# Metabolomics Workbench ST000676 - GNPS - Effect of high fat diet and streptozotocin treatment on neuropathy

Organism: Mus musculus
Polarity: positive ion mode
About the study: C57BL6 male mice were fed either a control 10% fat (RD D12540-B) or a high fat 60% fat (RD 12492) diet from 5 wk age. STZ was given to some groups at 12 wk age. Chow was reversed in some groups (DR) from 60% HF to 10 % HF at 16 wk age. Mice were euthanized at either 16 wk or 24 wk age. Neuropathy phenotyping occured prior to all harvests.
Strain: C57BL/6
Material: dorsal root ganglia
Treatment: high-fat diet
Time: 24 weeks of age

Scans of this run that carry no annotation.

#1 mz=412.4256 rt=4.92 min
mass:
395.385,338.377,354.378,354.364,59.062,353.346,394.379,394.440,324.320,284.293,323.319,326.376,100.115,377.379,59.071,338.328,324.307,324.340,284.306,88.112,394.395,95.083,323.299,323.336,296.344,282.312,124.110,123.078,67.057
I(rel):
100,83,40,35,30,29,27,27,26,23,21,15,15,10,10,9,9,9,9,8,7,7,6,6,6,6,6,6,6

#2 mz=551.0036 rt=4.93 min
mass:
551.004,494.938,510.307,140.144,459.336,417.285,88.113,549.248
I(rel):
100,11,7,6,4,1,1,1

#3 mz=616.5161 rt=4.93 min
mass:
616.516,338.376,129.102,338.343,581.411,453.350,599.416,149.024,338.324,59.060,87.053,414.263,279.158,515.329,515.343,130.103,599.427,599.451,88.114,88.054,205.081
I(rel):
100,59,23,16,14,11,10,10,9,9,8,7,6,6,6,5,4,4,2,2,1

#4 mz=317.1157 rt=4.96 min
mass:
317.113,256.970,98.975,86.095,163.119,282.252,214.948,88.113,154.931,60.049,196.954,163.104
I(rel):
100,20,5,3,3,3,3,2,2,2,2,1

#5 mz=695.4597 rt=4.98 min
mass:
695.467,580.548,71.059,71.070,580.508,382.433
I(rel):
100,65,5,4,2,2

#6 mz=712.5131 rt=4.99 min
mass:
712.510,88.112,571.396,322.352,695.482,301.141,630.448
I(rel):
100,12,8,6,4,3,3

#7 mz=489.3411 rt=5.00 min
mass:
489.342,377.209,376.211,320.150,433.272,321.159,264.088,433.260,432.271,433.294,375.196,319.138,487.781,472.319,472.405,327.247,204.987,432.298,375.226,321.135,321.185,377.239
I(rel):
100,43,22,15,14,11,10,7,7,4,3,2,2,2,2,2,1,1,1,1,1,1

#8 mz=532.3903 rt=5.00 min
mass:
532.384,487.338,375.208,431.271,319.140,235.209,487.301,263.083,59.061
I(rel):
100,78,48,35,12,4,3,2,2

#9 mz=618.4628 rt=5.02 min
mass:
618.461,132.139,340.397,514.460,560.473,601.462,340.376,601.496,560.450,340.347,583.406,132.110,461.265,219.089,340.313,558.206,86.101,59.061,380.245,339.384,309.251
I(rel):
100,84,33,25,24,19,19,12,8,5,5,5,5,4,4,3,3,2,1,1,1

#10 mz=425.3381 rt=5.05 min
mass:
425.339,407.371,338.339,88.114,257.121,408.383,283.328,352.352,59.063,313.174,123.121,147.112,324.144,239.150,369.253,74.100,99.041,299.322,281.221,149.024,102.137,217.182,383.375,191.177,327.334,313.188,161.144,408.339,366.377,365.149,147.078,309.156,276.922,259.023,109.106,201.160
I(rel):
100,9,8,7,5,4,3,3,3,2,2,2,2,2,2,2,2,2,1,1,1,1,1,1,1,1,1,1,1,1,1,1,1,1,1,1

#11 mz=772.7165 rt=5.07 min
mass:
382.440,772.717,270.317,600.504,587.495,589.476,754.571,184.074,713.475,713.447,589.507,381.214
I(rel):
100,14,9,5,5,5,4,3,3,2,2,1

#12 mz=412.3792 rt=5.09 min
mass:
394.444,412.383,395.387,282.318,338.377,59.062,354.366,395.412,111.118,356.370,254.286,324.313,324.329,57.072,352.355,377.362,97.100,69.071,356.393,394.372,359.368,83.083,394.342,71.085,338.344,125.096,97.064,85.101,88.115,125.131,371.227,367.389,366.099,363.334,351.238
I(rel):
100,92,54,17,13,7,7,6,6,5,5,5,5,5,4,4,4,4,4,4,4,3,3,3,3,2,2,2,2,2,2,2,2,2,2

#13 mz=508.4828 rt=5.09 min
mass:
508.484,491.405,367.289,118.124,59.062,490.472,117.105,491.451,118.083,491.328,473.411,450.415,364.324,88.115,448.281,490.446,425.244,383.446,282.318,59.075,491.304,473.268,95.087,203.186
I(rel):
100,14,10,10,9,7,7,7,5,5,4,4,4,3,3,2,2,2,2,2,1,1,1,1

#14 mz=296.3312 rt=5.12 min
mass:
149.023,296.332,279.159,205.085,121.028
I(rel):
100,29,16,14,3

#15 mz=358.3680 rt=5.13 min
mass:
340.381,341.093,340.354,256.299,272.295,254.282,341.360,256.964,338.370,58.069,338.388,86.098,339.385,229.033
I(rel):
100,25,22,19,18,9,9,4,3,2,2,1,1,1

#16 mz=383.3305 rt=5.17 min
mass:
383.326,301.142,365.322,366.376,365.409,157.103,123.115,341.234,135.114,247.240,225.094,353.360,338.329,153.166,109.100
I(rel):
100,34,5,4,2,2,1,1,1,1,1,1,1,1,1

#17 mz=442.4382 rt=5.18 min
mass:
59.064,425.396,296.288,407.386,384.386,102.132,314.306,425.236,384.368,88.112,111.113,425.371,369.395,57.071,424.410
I(rel):
100,99,82,81,57,43,38,33,31,30,25,22,20,12,11

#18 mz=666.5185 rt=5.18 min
mass:
608.462,666.511,590.444,184.071,649.547,649.389,301.131,388.339,590.467,608.508,104.108,371.336,59.064
I(rel):
100,29,7,6,4,3,2,2,2,1,1,1,1

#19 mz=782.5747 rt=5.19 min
mass:
782.568,540.538,608.465,702.596,522.521,184.073,413.267,700.492,641.524,722.508,522.543,608.435,724.538,593.518,575.501,284.301,724.477,599.507,590.469,765.527,623.511,597.489,590.444,125.005
I(rel):
100,32,30,26,17,7,6,5,4,4,3,3,2,2,2,2,2,2,2,1,1,1,1,1

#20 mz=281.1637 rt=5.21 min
mass:
151.028,150.027,149.023,281.166,207.091,206.091,123.034,121.030,122.031,205.086,239.147,93.034,263.208,84.081,95.046,65.044
I(rel):
100,76,59,24,21,8,5,3,3,2,2,2,1,1,1,1

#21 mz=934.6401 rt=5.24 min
mass:
934.639,749.422,693.366,527.304,731.417,637.298,805.493,675.356,471.233,581.236,415.176,619.289,639.429,787.470,563.227,583.373,861.550,843.526,899.607,874.465,599.508,843.559
I(rel):
100,22,13,9,8,7,7,6,5,5,4,3,3,2,2,2,2,1,1,1,1,1

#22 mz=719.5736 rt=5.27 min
mass:
719.571,184.074,368.389,441.294,701.528,497.272,301.136,683.551,497.296,717.312,125.000,659.434,185.081,497.320,385.377,282.269,380.385,702.447,283.289
I(rel):
100,27,7,4,3,3,1,1,1,1,1,1,1,1,1,1,1,1,1

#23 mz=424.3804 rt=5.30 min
mass:
424.380,282.316,364.395,366.370,298.311,312.320,382.368,407.351,407.386,239.152,407.325,254.278,59.063,406.429,389.376,155.070,113.061,406.365,95.090,133.083,364.452,141.126,99.047,382.343,57.073,312.350,69.074
I(rel):
100,19,7,6,5,4,3,3,3,2,2,2,2,2,1,1,1,1,1,1,1,1,1,1,1,1,1

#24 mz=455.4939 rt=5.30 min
mass:
368.389,414.265,455.500,88.114,413.264,438.404,437.446,438.447,59.063,284.295,301.150,396.380,350.394,438.426,382.405,302.139,175.010,312.365
I(rel):
100,62,34,19,11,7,6,4,4,3,3,2,2,2,2,2,1,1

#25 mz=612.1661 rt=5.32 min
mass:
355.068,281.052,297.084,223.065,299.064,595.122,487.051,373.087,457.003,207.035,595.147,373.105,371.095,371.118,355.036,266.998,487.076
I(rel):
100,71,62,31,29,21,15,12,11,11,9,8,7,6,5,5,2

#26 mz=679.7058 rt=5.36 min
mass:
340.358,679.709,312.362,184.073,368.391
I(rel):
100,33,4,4,1

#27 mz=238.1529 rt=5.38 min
mass:
196.108,196.151,221.150,84.080,220.123,154.068,221.082,179.083,165.091,154.093,139.077,221.166,112.049
I(rel):
100,98,77,68,54,23,18,16,16,15,14,14,6

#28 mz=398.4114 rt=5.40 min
mass:
356.351,282.314,380.353,380.426,340.360,59.063,381.376,338.358,338.340,381.337,381.359,312.361,324.321,156.104,380.399,72.081,345.353,363.363,298.320,355.226,342.338,338.384,324.366,321.323,57.074,268.292,56.052,381.268,95.092,362.352,340.340,310.358,113.059,58.068,102.124,85.106
I(rel):
100,72,55,54,37,26,10,8,7,7,7,6,6,6,5,4,4,3,3,3,2,2,2,2,2,2,2,2,2,2,2,2,1,1,1,1

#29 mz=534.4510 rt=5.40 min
mass:
534.453,88.112,517.344,419.239,363.164,307.109,439.125,256.295,532.651,419.261,397.061,461.285,475.283,475.305,251.053,312.376,88.081,397.041,312.359,237.227,95.083
I(rel):
100,44,31,15,14,7,7,6,6,6,6,5,5,4,4,3,3,3,1,1,1

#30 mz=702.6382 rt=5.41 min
mass:
312.362,702.633,184.073,185.076
I(rel):
100,20,11,2

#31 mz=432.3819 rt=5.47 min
mass:
432.383,415.206,415.255,397.374,415.385,133.085,119.091,177.110,154.107,135.076,179.093,177.136,176.119,165.096,119.080,135.087,301.147,88.110,145.042,414.394,91.050,281.127,154.122
I(rel):
100,28,21,12,7,6,5,4,3,3,3,3,3,3,3,2,2,2,2,1,1,1,1

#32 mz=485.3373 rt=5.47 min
mass:
59.063,312.367,132.140,467.457,467.359,468.392,265.282,468.449,256.262,450.445,468.407,467.427,467.479,427.433,440.409,266.273
I(rel):
100,27,27,20,17,14,13,12,11,10,7,7,7,7,5,4

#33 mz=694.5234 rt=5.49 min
mass:
694.529,579.534,312.360,304.298,368.350,313.366,383.404,382.399,677.436,355.376,473.279,677.409,383.422,414.268,369.351,416.353,415.270,326.343,301.156,676.550,417.213,416.274,621.377,382.448,184.071,553.528,301.134,282.319,416.435,635.510,577.495,205.157,304.168,517.452,473.255,354.363
I(rel):
100,24,14,11,8,6,5,4,4,4,3,3,3,2,2,1,1,1,1,1,1,1,1,1,1,1,1,1,1,1,1,1,1,1,1,1

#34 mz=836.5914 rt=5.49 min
mass:
651.531,778.545,469.328,390.332,650.522,695.506,184.071,649.532
I(rel):
100,13,12,7,5,2,2,1

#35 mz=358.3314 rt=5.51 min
mass:
282.316,358.336,341.094,341.363,256.966,58.067,229.042,247.058,152.064,340.378,341.221,88.121,272.284,88.117,215.031,338.374
I(rel):
100,94,60,36,11,10,5,4,4,4,4,2,2,1,1,1

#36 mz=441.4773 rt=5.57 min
mass:
441.479,88.113,340.357,354.372,423.379,102.128,424.414,59.062,396.376,381.114,355.389,383.406,424.429,315.158,382.386,423.421,312.358,102.092,383.370,368.359,59.074,424.388,395.405,382.410,340.392
I(rel):
100,99,26,25,6,6,6,5,5,4,4,4,3,3,3,3,2,2,2,2,1,1,1,1,1

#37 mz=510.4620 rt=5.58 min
mass:
510.464,469.323,184.072,59.063,493.383,452.401,312.366,475.458,408.418,493.430,450.342,469.365,452.427,282.332,493.453,223.104,493.405,452.442
I(rel):
100,20,17,14,8,8,7,5,5,4,4,3,3,2,2,2,1,1

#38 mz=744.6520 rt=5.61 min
mass:
354.372,744.652,326.378,308.294,391.282,685.475,311.259,685.500,726.525,601.529,337.269,298.348,149.021,603.553,312.363,339.285,184.073,353.270,353.398,466.407,495.404,561.506
I(rel):
100,28,10,7,6,4,3,3,2,2,2,2,2,2,2,1,1,1,1,1,1,1

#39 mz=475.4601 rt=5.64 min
mass:
363.173,419.235,307.110,251.046,475.466
I(rel):
100,56,48,42,1

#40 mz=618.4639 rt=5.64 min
mass:
618.464,88.113,562.398,279.157,340.396,616.495
I(rel):
100,20,14,1,1,1
